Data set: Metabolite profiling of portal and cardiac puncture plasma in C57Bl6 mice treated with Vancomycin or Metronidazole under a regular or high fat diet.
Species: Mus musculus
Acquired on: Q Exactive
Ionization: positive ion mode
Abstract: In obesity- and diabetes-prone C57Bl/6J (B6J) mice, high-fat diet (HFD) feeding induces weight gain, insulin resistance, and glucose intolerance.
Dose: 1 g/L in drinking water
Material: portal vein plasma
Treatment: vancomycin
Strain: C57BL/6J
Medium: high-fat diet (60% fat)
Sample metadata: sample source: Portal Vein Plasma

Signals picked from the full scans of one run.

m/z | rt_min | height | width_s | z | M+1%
279.091 | 2.33 | 6.0e5 | 2 | 1 | 20
452.391 | 2.33 | 5.7e5 | 2 | 1 | 23
232.068 | 2.33 | 5.5e5 | 4 | - | -
289.246 | 2.33 | 5.0e5 | 2 | - | -
377.168 | 2.33 | 4.5e5 | 2 | - | -
263.147 | 2.33 | 4.3e5 | 5 | - | -
370.059 | 2.33 | 3.5e5 | 3 | - | -
189.062 | 2.33 | 2.1e5 | 4 | - | -
230.174 | 2.33 | 7.7e5 | 3 | 1 | 15
252.215 | 2.33 | 5.7e5 | 3 | - | -
438.376 | 2.33 | 5.7e5 | 3 | 1 | 29
253.053 | 2.33 | 5.7e5 | 3 | - | -
145.060 | 2.33 | 2.2e5 | 3 | - | -
331.209 | 2.33 | 2.2e5 | 3 | - | -
189.147 | 2.33 | 1.9e5 | 3 | - | -
117.090 | 2.34 | 2.1e5 | 4 | - | -
159.101 | 2.34 | 8.0e5 | 4 | 1 | 12
212.163 | 2.34 | 5.8e5 | 3 | 1 | 12
424.360 | 2.34 | 5.7e5 | 4 | 1 | 31
200.048 | 2.34 | 4.5e5 | 4 | 1 | 16
176.127 | 2.34 | 2.1e5 | 4 | - | -
139.075 | 2.35 | 1.3e6 | 3 | 1 | 9
342.064 | 2.35 | 1.0e6 | 4 | 1 | 14
186.148 | 2.35 | 4.7e5 | 7 | 1 | 14
249.031 | 2.35 | 4.1e5 | 2 | 1 | 12
244.225 | 2.35 | 3.2e5 | 2 | 1 | 17
276.128 | 2.35 | 2.1e5 | 3 | - | -
210.111 | 2.35 | 3.9e5 | 4 | 1 | 16
128.045 | 2.35 | 3.4e5 | 8 | - | -
191.106 | 2.36 | 8.1e5 | 4 | 1 | 13
198.148 | 2.37 | 6.3e5 | 5 | - | -
217.055 | 2.37 | 6.0e5 | 10 | - | -
203.076 | 2.37 | 5.9e5 | 7 | - | -
102.091 | 2.37 | 3.5e5 | 4 | - | -
274.076 | 2.37 | 1.6e6 | 6 | - | -
242.210 | 2.37 | 1.1e6 | 4 | 1 | 15
302.230 | 2.37 | 6.9e5 | 6 | - | -
171.050 | 2.37 | 1.8e5 | 7 | - | -
216.158 | 2.39 | 1.3e6 | 7 | - | -
361.137 | 2.39 | 1.8e6 | 8 | 1 | 21
212.091 | 2.39 | 2.7e5 | 8 | - | -
149.026 | 2.39 | 5.2e5 | 8 | - | -
171.148 | 2.40 | 2.1e6 | 5 | 1 | 10
174.050 | 2.40 | 5.8e5 | 8 | - | -
394.219 | 2.40 | 4.2e5 | 6 | - | -
219.173 | 2.41 | 3.5e5 | 14 | - | -
172.132 | 2.41 | 1.7e6 | 6 | 1 | 10
270.204 | 2.41 | 1.9e5 | 6 | - | -
305.157 | 2.42 | 3.0e5 | 10 | - | -
219.021 | 2.42 | 2.5e5 | 4 | - | -
202.143 | 2.42 | 8.9e5 | 8 | - | -
184.132 | 2.42 | 6.7e5 | 8 | 1 | 13
286.210 | 2.42 | 4.4e5 | 20 | - | -
287.185 | 2.42 | 1.9e5 | 8 | - | -
288.215 | 2.43 | 1.1e6 | 5 | 1 | 18
144.981 | 2.43 | 4.0e5 | 1 | - | -
146.979 | 2.43 | 2.3e5 | 1 | - | -
223.987 | 2.44 | 4.0e5 | 59 | - | -
391.281 | 2.44 | 3.5e5 | 11 | - | -
137.070 | 2.44 | 2.8e5 | 5 | - | -
426.318 | 2.45 | 3.6e5 | 7 | 1 | 26
370.352 | 2.45 | 2.4e5 | 29 | - | -
146.979 | 2.45 | 2.0e5 | 2 | - | -
683.127 | 2.47 | 2.6e5 | 8 | - | -
682.121 | 2.48 | 3.0e5 | 9 | - | -
256.189 | 2.49 | 2.9e5 | 8 | - | -
216.194 | 2.50 | 1.8e6 | 6 | - | -
332.252 | 2.50 | 9.6e5 | 18 | - | -
272.184 | 2.50 | 2.2e5 | 13 | - | -
158.117 | 2.50 | 1.9e5 | 14 | - | -
274.199 | 2.51 | 1.2e6 | 7 | 1 | 17
128.106 | 2.51 | 4.3e5 | 23 | - | -
144.981 | 2.51 | 3.5e5 | 1 | - | -
146.059 | 2.51 | 2.2e5 | 8 | - | -
188.127 | 2.51 | 5.1e5 | 11 | 1 | 11
217.198 | 2.51 | 2.2e5 | 6 | - | -
258.058 | 2.52 | 2.2e6 | 7 | 1 | 12
170.117 | 2.52 | 1.2e6 | 11 | 1 | 9
269.184 | 2.52 | 5.7e5 | 22 | - | -
250.986 | 2.52 | 3.1e5 | 55 | - | -
461.855 | 2.52 | 2.0e5 | 14 | - | -
463.853 | 2.52 | 1.8e5 | 13 | - | -
369.349 | 2.53 | 8.0e5 | 29 | - | -
223.025 | 2.53 | 5.0e5 | 21 | 1 | 10
242.173 | 2.54 | 4.8e5 | 11 | 1 | 15
156.101 | 2.54 | 1.7e6 | 18 | 1 | 9
151.005 | 2.54 | 6.4e5 | 21 | - | -
171.075 | 2.54 | 3.6e5 | 14 | - | -
133.104 | 2.54 | 2.8e5 | 16 | - | -
182.080 | 2.54 | 2.2e5 | 9 | - | -
235.168 | 2.55 | 8.3e5 | 14 | 1 | 17
86.096 | 2.55 | 6.3e5 | 18 | - | -
251.183 | 2.55 | 6.1e5 | 13 | 1 | 14
363.214 | 2.55 | 3.4e5 | 9 | - | -
177.090 | 2.59 | 1.6e6 | 8 | - | -
289.200 | 2.59 | 1.9e5 | 17 | - | -
214.142 | 2.61 | 2.0e5 | 33 | - | -
260.184 | 2.61 | 3.2e5 | 12 | - | -
135.080 | 2.62 | 2.8e5 | 18 | - | -
336.050 | 2.62 | 2.6e5 | 53 | - | -
178.093 | 2.62 | 1.9e5 | 8 | - | -
247.053 | 2.62 | 7.9e5 | 9 | - | -
299.147 | 2.62 | 2.6e5 | 16 | - | -
288.079 | 2.62 | 2.0e5 | 10 | 1 | 15
319.126 | 2.62 | 2.0e5 | 15 | - | -
193.142 | 2.65 | 1.2e6 | 14 | 1 | 10
228.158 | 2.68 | 4.4e5 | 13 | - | -
210.169 | 2.68 | 1.8e5 | 14 | - | -
117.090 | 2.69 | 1.9e5 | 16 | - | -
338.047 | 2.71 | 5.0e5 | 52 | - | -
200.127 | 2.71 | 3.9e5 | 15 | 1 | 13
219.075 | 2.71 | 3.7e5 | 15 | - | -
144.981 | 2.72 | 3.5e5 | 2 | - | -
146.979 | 2.72 | 2.3e5 | 2 | - | -
135.101 | 2.72 | 3.9e5 | 82 | - | -
194.080 | 2.73 | 3.4e5 | 14 | - | -
340.045 | 2.76 | 3.8e5 | 52 | - | -
259.187 | 2.77 | 3.4e5 | 11 | 1 | 16
234.086 | 2.77 | 2.8e5 | 16 | - | -
74.060 | 2.81 | 7.4e5 | 10 | - | -
186.111 | 2.81 | 2.8e5 | 15 | - | -
174.111 | 2.81 | 5.9e5 | 15 | - | -
229.096 | 2.81 | 2.3e5 | 14 | - | -
263.104 | 2.82 | 2.9e5 | 14 | - | -
294.138 | 2.82 | 2.4e5 | 15 | - | -
205.096 | 2.82 | 1.9e5 | 12 | - | -
292.163 | 2.82 | 2.9e5 | 12 | - | -
233.090 | 2.82 | 2.6e5 | 13 | - | -
248.109 | 2.83 | 5.3e5 | 14 | - | -
128.053 | 2.84 | 2.6e5 | 19 | - | -
201.101 | 2.84 | 2.6e5 | 13 | - | -
160.096 | 2.86 | 2.4e5 | 16 | - | -
181.052 | 2.86 | 3.3e5 | 18 | 1 | 8
243.096 | 2.87 | 4.4e5 | 20 | - | -
446.051 | 2.87 | 3.1e5 | 54 | - | -
217.055 | 2.87 | 1.1e6 | 17 | 1 | 8
174.050 | 2.87 | 9.8e5 | 17 | - | -
237.168 | 2.87 | 5.0e5 | 19 | - | -
700.566 | 2.87 | 2.7e5 | 18 | 1 | 50
267.095 | 2.87 | 1.8e5 | 16 | - | -
285.045 | 2.88 | 1.9e5 | 54 | - | -
144.981 | 2.90 | 4.4e5 | 1 | - | -
146.979 | 2.90 | 3.0e5 | 1 | - | -
76.272 | 2.90 | 3.5e5 | 1 | - | -
76.271 | 2.91 | 2.8e5 | 5 | - | -
497.057 | 2.92 | 1.8e5 | 53 | - | -
717.054 | 2.92 | 2.5e5 | 52 | - | -
448.048 | 2.92 | 2.0e5 | 54 | - | -
444.054 | 2.92 | 2.7e5 | 54 | - | -
137.070 | 2.93 | 3.4e5 | 9 | - | -
165.111 | 2.94 | 3.1e5 | 16 | - | -
337.173 | 2.94 | 3.9e5 | 19 | - | -
210.111 | 2.94 | 2.0e5 | 13 | 1 | 16
117.054 | 2.95 | 4.7e5 | 5 | - | -
713.060 | 2.97 | 5.2e5 | 54 | - | -
711.063 | 2.97 | 4.4e5 | 53 | - | -
74.096 | 2.99 | 7.9e5 | 2 | - | -
117.054 | 2.99 | 5.0e5 | 7 | - | -
715.057 | 2.99 | 4.2e5 | 53 | - | -
179.127 | 3.00 | 6.6e5 | 19 | - | -
99.043 | 3.00 | 3.3e5 | 20 | - | -
81.033 | 3.00 | 2.7e5 | 20 | - | -
246.078 | 3.00 | 2.0e5 | 21 | 1 | 15
499.054 | 3.00 | 2.1e5 | 54 | - | -
74.096 | 3.02 | 7.5e5 | 2 | - | -
245.075 | 3.04 | 1.9e6 | 22 | - | -
203.076 | 3.04 | 2.8e5 | 17 | - | -
709.066 | 3.05 | 2.4e5 | 53 | - | -
74.096 | 3.05 | 7.8e5 | 1 | - | -
91.021 | 3.05 | 2.7e5 | 11 | - | -
348.124 | 3.05 | 2.6e5 | 19 | 1 | 17
97.039 | 3.06 | 5.7e5 | 14 | - | -
144.981 | 3.07 | 3.2e5 | 2 | - | -
76.271 | 3.07 | 4.2e5 | 15 | - | -
76.271 | 3.08 | 5.8e5 | 27 | - | -
111.055 | 3.08 | 5.1e5 | 2 | - | -
160.132 | 3.09 | 2.8e5 | 18 | - | -
117.054 | 3.09 | 4.6e5 | 7 | - | -
74.096 | 3.09 | 8.0e5 | 5 | - | -
86.096 | 3.11 | 5.4e5 | 18 | - | -
114.037 | 3.11 | 3.4e5 | 21 | - | -
76.384 | 3.11 | 2.0e5 | 14 | - | -
208.096 | 3.13 | 4.5e5 | 13 | 1 | 13
251.101 | 3.15 | 7.5e5 | 13 | 1 | 15
76.383 | 3.15 | 2.4e5 | 3 | - | -
194.047 | 3.15 | 1.9e5 | 11 | - | -
269.184 | 3.16 | 2.1e6 | 19 | - | -
347.121 | 3.16 | 1.4e6 | 19 | - | -
131.117 | 3.16 | 9.9e5 | 15 | - | -
212.163 | 3.16 | 7.7e5 | 18 | 1 | 13
74.096 | 3.16 | 7.6e5 | 2 | - | -
111.055 | 3.16 | 7.0e5 | 5 | 1 | 8
128.045 | 3.16 | 2.3e5 | 17 | - | -
146.979 | 3.16 | 2.1e5 | 1 | - | -
74.096 | 3.18 | 7.1e5 | 4 | - | -
270.187 | 3.18 | 3.1e5 | 19 | - | -
686.511 | 3.20 | 2.2e5 | 10 | - | -
686.524 | 3.20 | 1.9e5 | 17 | 1 | 36
287.214 | 3.20 | 6.3e5 | 19 | - | -
686.489 | 3.20 | 2.0e5 | 9 | - | -
